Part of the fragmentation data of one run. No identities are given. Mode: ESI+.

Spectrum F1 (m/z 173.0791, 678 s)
> 20 %:
133.930 / 173.077
5–20 %:
116.970 / 131.945 / 137.964 / 145.054
≤ 5 %:
134.960 / 154.966

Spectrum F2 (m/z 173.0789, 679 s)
> 20 %:
173.079
5–20 %:
89.905 / 104.005 / 128.141 / 132.928 / 133.933 / 140.973 / 151.943 / 153.941 / 154.967

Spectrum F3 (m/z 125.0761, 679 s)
> 20 %:
80.047 / 116.971 / 125.074
5–20 %:
96.046 / 101.950 / 115.963 / 117.963

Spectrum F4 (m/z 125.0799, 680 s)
> 20 %:
125.082
5–20 %:
80.049 / 81.051 / 83.064 / 93.946 / 96.044 / 102.971 / 115.964 / 116.971

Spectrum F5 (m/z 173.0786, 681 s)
> 20 %:
173.078
5–20 %:
113.070 / 125.968 / 131.952 / 133.930 / 151.943

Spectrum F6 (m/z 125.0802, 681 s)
> 20 %:
83.060 / 84.960 / 109.074 / 115.947 / 115.963

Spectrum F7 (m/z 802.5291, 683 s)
> 20 %:
184.075 / 277.179 / 615.460 / 661.511 / 802.522
5–20 %:
83.088 / 121.100 / 134.999 / 137.060 / 161.095 / 205.052 / 278.187 / 285.823 / 351.066 / 401.344 / 557.420 / 565.115 / 616.462 / 624.183 / 756.476 / 762.639 / 800.546

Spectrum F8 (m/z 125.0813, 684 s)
> 20 %:
116.973 / 125.085
5–20 %:
96.045 / 107.061 / 115.963

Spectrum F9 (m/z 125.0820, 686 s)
> 20 %:
125.084
5–20 %:
115.939 / 115.964 / 116.966

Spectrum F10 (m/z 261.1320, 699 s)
> 20 %:
261.132
5–20 %:
116.974 / 168.082
≤ 5 %:
85.087 / 118.961 / 135.001 / 136.086 / 146.082 / 192.876 / 218.034 / 219.142 / 222.869 / 236.911 / 243.010 / 244.033 / 257.866

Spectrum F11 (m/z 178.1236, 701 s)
> 20 %:
135.926 / 178.124
5–20 %:
119.053 / 137.924 / 143.967 / 154.040 / 155.931 / 159.972
≤ 5 %:
137.111

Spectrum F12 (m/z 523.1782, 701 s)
> 20 %:
85.048 / 128.985 / 135.985 / 160.998 / 256.939 / 272.933 / 273.321 / 308.981 / 319.019 / 417.071 / 431.193 / 441.125 / 453.766 / 459.139 / 477.152 / 477.170 / 479.152 / 495.156 / 497.155 / 500.844 / 514.351 / 521.195

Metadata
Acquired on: maXis
Study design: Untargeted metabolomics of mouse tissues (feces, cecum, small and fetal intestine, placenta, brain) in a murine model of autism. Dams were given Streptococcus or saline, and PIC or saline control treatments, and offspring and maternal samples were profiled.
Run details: run type: pooled QC
Data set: CalTech murine model autism study
Accession: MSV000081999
